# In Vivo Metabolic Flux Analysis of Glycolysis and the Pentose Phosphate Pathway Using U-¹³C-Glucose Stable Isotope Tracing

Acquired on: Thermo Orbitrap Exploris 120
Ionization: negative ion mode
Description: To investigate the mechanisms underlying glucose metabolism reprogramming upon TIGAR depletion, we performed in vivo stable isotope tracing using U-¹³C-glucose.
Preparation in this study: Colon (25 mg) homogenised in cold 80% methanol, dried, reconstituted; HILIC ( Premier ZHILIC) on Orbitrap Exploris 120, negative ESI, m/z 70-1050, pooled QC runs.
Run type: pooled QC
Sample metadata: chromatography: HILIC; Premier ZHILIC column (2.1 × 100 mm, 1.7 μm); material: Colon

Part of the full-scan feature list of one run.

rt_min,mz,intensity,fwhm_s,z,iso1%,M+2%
6.39,858.0080,2.5e5,3,-,-,-
6.39,780.0229,1.9e5,4,1,27,14
6.39,991.0131,1.9e5,3,1,66,22
6.39,840.0413,1.8e5,3,1,27,-
6.39,798.9857,1.7e5,3,1,62,17
6.39,990.0132,1.7e5,4,-,-,-
6.39,824.0581,1.6e5,3,1,43,24
6.39,797.9868,1.5e5,4,-,-,-
6.39,925.1333,1.2e5,3,1,30,15
6.39,862.0205,1.2e5,3,1,33,15
6.39,895.9627,1.1e5,3,-,-,-
6.39,1047.9321,5.6e4,3,1,42,-
6.39,657.9749,5.3e4,3,-,-,-
6.39,879.9896,5.3e4,3,-,-,-
6.39,1012.9940,5.2e4,3,1,69,-
6.39,1046.9323,4.7e4,2,-,-,-
6.39,914.9252,4.6e4,3,-,-,-
6.39,1011.9939,4.5e4,3,-,-,-
6.39,928.0599,4.4e4,3,-,-,-
6.39,770.0272,3.7e4,2,2,113,-
6.39,495.8836,3.6e4,9,-,-,-
6.39,834.9605,3.6e4,3,-,-,-
6.39,841.9921,3.0e4,4,-,-,-
6.40,652.1706,1.6e5,4,1,36,14
6.40,669.4329,4.7e4,2,-,-,-
6.40,709.0894,3.0e4,3,1,68,-
6.41,640.4738,9.3e4,3,-,-,-
6.41,668.9329,3.5e4,3,-,-,-
6.42,640.9735,1.9e5,3,2,57,-
6.42,911.4159,7.5e4,3,2,74,-
6.42,651.9610,7.0e4,2,2,53,-
6.42,579.9488,6.0e4,2,2,61,-
6.42,922.4027,5.2e4,2,-,-,-
6.42,656.8176,1.1e5,6,-,-,-
6.42,623.4989,1.0e5,2,2,45,-
6.42,659.8372,7.2e4,5,-,-,-
6.42,893.4427,4.2e4,3,2,147,-
6.42,910.9164,3.9e4,3,-,-,-
6.42,551.3928,3.9e4,4,2,45,-
6.42,721.9465,3.8e4,4,-,-,-
6.42,693.7748,3.4e4,6,-,-,-
6.42,533.9189,3.2e4,5,2,77,-
6.43,600.8985,2.8e5,4,1,22,-
6.43,561.8606,2.7e5,5,1,29,7
6.43,427.8511,2.3e5,5,1,16,-
6.43,637.8550,2.3e5,4,1,24,7
6.43,540.3785,1.9e5,3,1,44,14
6.43,550.8664,1.1e5,4,2,64,-
6.43,781.8640,1.1e5,2,1,34,-
6.43,526.9110,1.0e5,4,1,27,17
6.43,636.8570,1.0e5,4,-,-,-
6.43,510.9202,1.0e5,3,-,-,-
6.43,792.3497,9.7e4,2,2,131,-
6.43,580.9291,9.2e4,4,-,-,-
6.43,586.9341,8.5e4,4,1,34,24
6.43,722.9442,8.2e4,4,1,30,-
6.43,646.3776,8.0e4,3,2,121,-
6.43,426.8534,7.5e4,4,-,-,-
6.43,787.8242,7.2e4,4,-,-,-
6.43,809.8232,6.9e4,2,2,116,-
6.43,461.9258,6.4e4,3,-,-,-
6.43,622.8684,6.2e4,4,1,50,-
6.43,496.8733,5.5e4,3,-,-,-
6.43,530.3944,5.5e4,3,-,-,-
6.43,674.8399,4.8e4,3,2,82,-
6.43,558.8549,4.4e4,3,2,64,-
6.43,558.3565,3.9e4,3,-,-,-
6.43,582.3816,3.8e4,2,2,84,-
6.43,1022.8469,3.7e4,2,-,-,-
6.43,746.9135,3.6e4,2,-,-,-
6.43,988.8983,3.6e4,3,-,-,-
6.43,571.3928,3.5e4,3,-,-,-
6.43,567.3400,3.5e4,2,-,-,-
6.43,917.8210,3.3e4,2,-,-,-
6.43,588.8665,3.2e4,3,-,-,-
6.43,916.8214,3.2e4,2,-,-,-
6.43,624.8893,3.2e4,4,-,-,-
6.44,493.9456,2.6e5,2,2,36,-
6.44,511.4197,2.5e5,3,2,35,-
6.44,458.9141,2.2e5,4,-,-,-
6.44,539.3796,2.2e5,3,-,-,-
6.44,602.9068,1.7e5,4,1,27,23
6.44,577.8333,1.5e5,5,1,37,15
6.44,521.9045,1.4e5,3,-,-,-
6.44,520.9171,1.3e5,4,-,-,-
6.44,560.8624,1.2e5,4,-,-,-
6.44,393.9066,1.2e5,4,2,39,-
6.44,533.3945,9.4e4,3,2,48,-
6.44,764.3884,9.2e4,2,2,72,-
6.44,621.8694,8.9e4,4,-,-,-
6.44,775.3744,8.1e4,2,2,71,-
6.44,576.8349,7.5e4,4,-,-,-
6.44,788.8238,7.5e4,3,1,65,28
6.44,1023.8467,7.4e4,2,1,55,-
6.44,568.3370,6.8e4,4,2,56,-
6.44,663.8523,6.5e4,3,2,98,-
6.44,730.9089,6.5e4,3,1,64,49
6.44,1045.8178,6.4e4,3,-,-,-
6.44,781.3646,6.3e4,3,1,79,-
6.44,610.1122,6.2e4,5,1,32,-
